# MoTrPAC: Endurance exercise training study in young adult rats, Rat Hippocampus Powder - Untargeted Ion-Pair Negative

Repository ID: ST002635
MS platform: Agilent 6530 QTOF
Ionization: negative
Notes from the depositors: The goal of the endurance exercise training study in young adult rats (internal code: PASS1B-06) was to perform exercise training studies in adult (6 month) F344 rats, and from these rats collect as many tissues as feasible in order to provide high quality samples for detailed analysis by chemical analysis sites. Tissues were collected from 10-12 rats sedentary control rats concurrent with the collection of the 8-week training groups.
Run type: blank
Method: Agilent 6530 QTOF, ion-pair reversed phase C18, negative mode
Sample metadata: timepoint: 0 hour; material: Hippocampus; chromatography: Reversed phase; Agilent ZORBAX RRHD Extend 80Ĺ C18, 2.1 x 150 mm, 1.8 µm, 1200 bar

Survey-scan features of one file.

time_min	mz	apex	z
2.85	540.924	8.1e2	-
2.85	777.917	7.8e2	-
2.85	748.804	7.5e2	-
2.87	492.949	1.6e3	-
2.87	440.968	1.4e3	-
2.87	733.924	8.7e2	-
2.87	450.923	8.1e2	-
2.87	599.962	8.1e2	-
2.87	934.889	7.5e2	-
2.87	532.974	7.4e2	-
2.87	662.934	7.3e2	-
2.88	552.883	1.4e3	-
2.88	718.946	1.2e3	-
2.88	232.868	1.1e3	-
2.88	654.839	9.9e2	-
2.88	672.827	9.8e2	-
2.88	758.940	9.5e2	-
2.88	596.850	7.9e2	-
2.90	374.926	9.8e2	-
2.90	690.917	9.5e2	-
2.90	856.914	8.9e2	-
2.90	700.926	8.7e2	-
2.90	832.929	8.6e2	-
2.92	540.973	1.3e3	-
2.92	334.976	1.0e3	-
2.92	740.927	9.7e2	-
2.92	898.916	9.0e2	-
2.92	693.928	8.1e2	-
2.93	628.872	1.2e3	-
2.93	708.874	8.6e2	-
2.95	734.919	1.4e3	-
2.95	776.915	1.1e3	-
2.95	630.869	8.8e2	-
2.95	800.931	7.3e2	-
2.96	656.954	2.0e3	-
2.96	394.961	1.1e3	-
2.96	738.959	9.9e2	-
2.96	626.876	8.8e2	-
2.96	660.931	7.5e2	-
2.98	522.969	1.4e3	-
2.98	650.916	1.2e3	-
2.98	560.959	8.6e2	-
3.00	600.955	1.3e3	-
3.00	436.948	8.8e2	-
3.00	458.923	7.1e2	-
3.01	512.932	9.0e2	-
3.03	1052.944	7.9e2	-
3.05	718.929	9.2e2	-
3.05	568.925	8.0e2	-
3.06	531.918	1.1e3	-
3.08	132.924	9.6e2	-
3.08	738.969	8.3e2	-
3.08	769.911	8.1e2	-
3.08	632.876	7.9e2	-
3.08	573.966	7.4e2	-
3.10	536.922	1.2e3	-
3.10	400.975	1.0e3	-
3.10	638.886	9.9e2	-
3.10	716.879	9.0e2	-
3.10	460.910	8.9e2	-
3.10	525.901	6.9e2	-
3.11	619.921	8.4e2	-
3.11	626.885	7.3e2	-
3.13	534.917	1.4e3	-
3.13	347.947	8.7e2	-
3.16	400.979	7.7e2	-
3.16	460.917	7.1e2	-
3.18	412.933	1.0e3	-
3.18	511.948	9.6e2	-
3.20	616.916	1.2e3	-
3.20	652.914	9.3e2	-
3.20	452.911	7.6e2	-
3.21	734.922	9.9e2	-
3.21	490.830	9.3e2	-
3.21	652.925	9.0e2	-
3.21	496.930	7.4e2	-
3.21	636.883	7.2e2	-
3.23	720.883	9.0e2	-
3.23	631.871	7.4e2	-
3.23	432.951	7.2e2	-
3.25	255.232	1.7e3	-
3.25	556.881	9.3e2	-
3.26	554.874	1.0e3	-
3.26	618.912	8.9e2	-
3.28	608.911	7.5e2	-
3.30	522.967	7.7e2	-
3.30	683.813	7.4e2	-
3.31	638.883	9.9e2	-
3.31	630.877	8.9e2	-
3.31	716.885	8.4e2	-
3.33	522.971	1.3e3	-
3.33	612.903	9.0e2	-
3.33	570.834	8.2e2	-
3.35	610.913	8.8e2	-
3.36	674.944	9.9e2	-
3.38	436.950	8.2e2	-
3.40	636.890	7.1e2	-
3.41	689.894	1.1e3	-
3.43	690.909	7.0e2	-
3.45	611.921	9.2e2	-
3.45	622.973	8.1e2	-
3.45	291.988	8.0e2	-
3.46	658.939	1.4e3	-
3.46	435.963	1.2e3	-
3.46	102.976	7.4e2	-
3.48	638.876	9.6e2	-
3.48	368.915	8.5e2	-
3.48	612.913	7.8e2	-
3.48	647.892	7.3e2	-
3.48	505.870	7.0e2	-
3.50	711.895	9.4e2	-
3.50	632.952	7.9e2	-
3.51	472.864	8.4e2	-
3.51	652.904	8.2e2	-
3.51	771.901	7.9e2	-
3.51	693.921	7.7e2	-
3.51	575.947	7.1e2	-
3.53	390.859	8.8e2	-
3.53	540.969	8.1e2	-
3.53	623.885	7.5e2	-
3.53	772.897	7.1e2	-
3.55	117.929	1.2e3	-
3.55	1079.938	1.1e3	-
3.55	787.893	9.0e2	-
3.55	736.902	8.8e2	-
3.55	685.826	7.6e2	-
3.55	572.939	7.0e2	-
3.56	734.920	9.8e2	-
3.58	236.971	9.7e2	-
3.58	640.953	8.7e2	-
3.58	455.994	7.5e2	-
3.60	412.933	9.4e2	-
3.60	634.881	8.6e2	-
3.60	826.819	7.7e2	-
3.61	410.938	1.4e3	-
3.61	440.968	1.2e3	-
3.61	749.930	9.5e2	-
3.61	199.851	8.5e2	-
3.63	656.959	1.1e3	-
3.63	680.961	1.1e3	-
3.65	732.929	1.2e3	-
3.65	698.939	9.3e2	-
3.65	695.910	8.4e2	-
3.65	734.897	8.3e2	-
3.65	249.978	7.4e2	-
3.65	471.937	6.9e2	-
3.66	558.963	1.2e3	-
3.66	201.957	1.1e3	-
3.66	675.947	8.4e2	-
3.66	573.966	8.3e2	-
3.66	636.888	8.3e2	-
3.66	660.930	7.9e2	-
3.66	572.839	7.8e2	-
3.68	616.923	1.5e3	-
3.68	594.938	1.1e3	-
3.68	540.974	8.8e2	-
3.68	449.910	7.0e2	-
3.70	610.905	1.1e3	-
3.70	578.930	9.2e2	-
3.70	628.875	9.0e2	-
3.70	811.904	7.5e2	-
3.70	673.859	7.3e2	-
3.71	674.943	1.1e3	-
3.71	525.898	1.0e3	-
3.71	431.944	9.5e2	-
3.71	654.902	8.0e2	-
3.71	729.898	8.0e2	-
3.73	692.918	1.4e3	-
3.73	736.900	9.3e2	-
3.75	492.949	1.2e3	-
3.75	705.886	1.1e3	-
3.75	698.921	1.0e3	-
3.75	618.928	9.0e2	-
3.76	647.898	1.1e3	-
3.76	536.920	1.1e3	-
3.76	623.882	9.0e2	-
3.76	982.021	8.1e2	-
3.76	550.953	7.9e2	-
3.78	59.015	9.5e2	-
3.78	618.918	9.1e2	-
3.78	634.931	8.8e2	-
3.78	711.917	8.2e2	-
3.78	609.916	8.0e2	-
3.78	554.966	7.9e2	-
3.78	740.941	7.6e2	-
3.78	632.885	7.1e2	-
3.80	667.858	1.1e3	-
3.80	629.878	8.3e2	-
3.80	232.975	8.2e2	-
3.80	635.885	7.4e2	-
3.80	458.967	7.1e2	-
3.85	710.880	8.7e2	-
3.85	440.972	6.9e2	-
3.86	707.882	8.5e2	-
3.90	654.919	9.8e2	-
3.90	704.908	8.0e2	-
3.91	616.932	1.3e3	-
3.91	554.877	8.8e2	-
3.93	955.969	9.1e2	-
3.93	102.976	7.7e2	-
3.93	883.813	7.0e2	-
3.95	134.894	1.5e3	-
3.95	558.965	1.5e3	-
3.95	316.978	1.5e3	-
3.95	528.907	1.3e3	-
3.95	658.940	1.2e3	-
3.95	653.915	9.9e2	-
3.95	626.873	8.5e2	-
3.95	682.956	7.6e2	-
3.95	596.951	7.5e2	-
3.95	767.795	7.1e2	-
3.96	531.918	1.3e3	-
3.96	510.935	1.1e3	-
3.96	527.924	9.3e2	-
3.96	660.930	8.2e2	-
3.96	674.862	8.0e2	-
3.96	390.964	8.0e2	-
3.98	647.891	9.6e2	-
3.98	671.872	8.5e2	-
3.98	553.944	8.4e2	-
3.98	869.887	7.1e2	-
4.00	497.981	1.3e3	-
4.00	482.980	1.2e3	-
4.00	610.912	1.1e3	-
4.00	662.984	8.5e2	-
4.00	612.907	8.4e2	-
4.00	663.865	7.9e2	-
4.00	199.851	7.9e2	-
4.00	787.881	7.4e2	-
4.01	572.834	1.1e3	-
4.01	523.907	1.0e3	-
4.01	732.922	9.8e2	-
4.01	630.870	9.3e2	-
4.01	367.915	9.2e2	-
4.01	747.852	7.7e2	-
4.03	745.859	1.0e3	-
4.03	667.923	7.2e2	-
4.03	605.799	7.2e2	-
4.03	750.884	7.1e2	-
4.05	656.951	1.2e3	-
4.05	683.827	1.0e3	-
4.05	525.895	9.7e2	-
4.05	711.875	9.4e2	-
4.06	616.921	1.2e3	-
4.06	694.912	1.1e3	-
4.06	394.961	9.7e2	-
4.06	811.902	9.4e2	-
4.06	712.878	8.4e2	-
4.06	589.863	8.1e2	-
4.06	1080.941	7.7e2	-
4.06	560.891	7.4e2	-
4.08	665.861	1.1e3	-
4.08	572.942	1.0e3	-
4.08	649.892	9.1e2	-
4.08	678.820	8.3e2	-
4.08	685.808	7.2e2	-
4.10	236.971	1.6e3	-
4.10	573.966	1.2e3	-
4.10	550.952	1.0e3	-
4.10	554.870	7.8e2	-
4.11	251.973	1.2e3	-
4.11	982.019	9.8e2	-
4.11	809.832	9.1e2	-
4.11	568.923	8.6e2	-
4.11	787.891	8.5e2	-
4.11	805.883	7.3e2	-
4.13	249.978	1.0e3	-
4.13	156.944	9.1e2	-
4.13	622.970	7.2e2	-
4.13	726.851	7.1e2	-
4.15	532.923	1.3e3	-
4.15	690.913	1.2e3	1
4.15	590.862	9.3e2	-
4.15	627.869	8.3e2	-
4.15	621.000	7.7e2	-
4.15	655.969	7.5e2	-
4.16	608.910	9.0e2	-
4.16	674.943	8.2e2	-
4.16	514.954	7.7e2	-
4.16	776.922	7.6e2	-
4.18	574.948	1.6e3	-
4.18	416.979	1.3e3	-
4.18	713.879	1.1e3	-
4.18	440.967	9.6e2	-
4.18	826.830	8.6e2	-
4.18	660.854	7.2e2	-
4.20	623.878	1.4e3	-
4.20	705.885	1.3e3	-
4.20	562.986	9.5e2	-
4.20	711.894	8.9e2	-
4.20	793.924	8.5e2	-
4.20	702.839	7.9e2	-
4.21	447.919	1.4e3	-
4.21	422.931	1.1e3	-
4.21	449.918	1.1e3	-
4.21	647.894	1.1e3	-
4.21	525.900	1.0e3	-
4.21	714.957	9.9e2	-
4.21	765.821	9.1e2	-
4.21	653.903	7.9e2	-
4.21	790.879	7.6e2	-
4.21	775.927	7.1e2	-
4.23	476.964	1.2e3	-
4.23	368.923	1.0e3	-
4.23	614.916	7.6e2	-
4.23	706.880	7.5e2	-
4.23	654.900	7.1e2	-
4.25	534.921	1.3e3	-
4.25	638.972	1.3e3	-
4.25	431.942	1.2e3	-
4.25	851.908	1.1e3	-
4.25	662.926	1.0e3	-
4.25	652.921	9.9e2	-
4.25	811.898	9.3e2	-
4.25	767.807	8.5e2	-
4.26	656.945	1.5e3	-
4.26	769.908	1.2e3	-
4.26	669.938	1.2e3	-
4.26	742.862	1.1e3	-
4.26	750.927	9.7e2	-
4.26	663.862	7.9e2	-
4.26	545.014	7.1e2	-
4.28	708.878	8.9e2	-
4.30	658.941	1.1e3	-
4.30	774.916	1.1e3	-
4.30	732.932	1.1e3	-
4.30	606.912	9.9e2	-
4.30	102.976	8.0e2	-
4.31	574.946	1.8e3	-
4.31	482.981	1.0e3	-
4.31	613.984	8.1e2	-
4.33	734.924	1.1e3	-
4.33	787.889	1.1e3	-
4.33	704.912	8.4e2	-
4.33	600.958	7.4e2	-
4.35	605.910	1.7e3	-
4.35	611.926	1.7e3	-
4.35	784.853	1.0e3	-
4.35	448.923	9.8e2	-
4.35	823.848	9.6e2	-
4.35	674.942	9.5e2	-
4.35	554.969	9.3e2	-
4.35	880.795	9.0e2	-
4.35	560.888	9.0e2	-
4.35	621.001	8.7e2	-
4.35	722.882	7.8e2	-
4.36	583.851	1.3e3	-
4.36	632.955	1.2e3	-
4.36	505.872	9.3e2	-
4.36	767.821	7.8e2	-
4.38	744.918	1.1e3	-
4.38	693.923	9.5e2	-
4.38	534.925	9.0e2	-
4.38	845.902	9.0e2	-
4.38	590.866	8.9e2	-
4.38	763.898	8.4e2	-
4.38	696.923	8.2e2	-
4.38	841.811	7.4e2	-
4.40	530.922	1.1e3	-
4.40	608.905	1.0e3	-
4.40	497.983	9.1e2	-
4.40	685.825	7.7e2	-
4.40	134.894	7.0e2	-
4.40	654.840	6.9e2	-
4.41	687.911	1.7e3	-
4.41	412.933	1.0e3	-
4.41	705.889	1.0e3	-
4.41	683.823	7.9e2	-
4.41	632.886	7.9e2	-
4.43	249.978	1.1e3	-
4.43	756.944	1.1e3	-
4.43	672.867	9.7e2	-
4.43	678.825	9.6e2	-
4.43	638.872	7.6e2	-
4.45	665.863	9.8e2	-
4.45	825.839	8.4e2	-
4.45	865.835	7.7e2	-
4.46	410.937	1.5e3	-
4.46	531.981	1.5e3	-
4.46	690.911	1.2e3	-
4.46	505.935	1.1e3	-
4.46	472.966	1.0e3	-
4.46	394.960	9.8e2	-
4.46	747.858	8.6e2	-
4.48	689.901	1.2e3	-
4.48	601.821	1.0e3	-
4.48	708.874	8.1e2	-
4.50	593.953	1.4e3	-
4.50	523.907	1.2e3	-
4.50	629.925	1.2e3	-
4.50	578.927	1.0e3	-
4.50	702.843	8.4e2	-
4.50	789.938	7.2e2	-
4.51	156.944	8.5e2	-
4.53	769.914	1.1e3	-
4.53	532.922	1.1e3	-
4.53	665.854	1.0e3	-
4.53	751.937	9.9e2	-
4.53	805.881	9.2e2	-
4.53	703.874	8.3e2	-
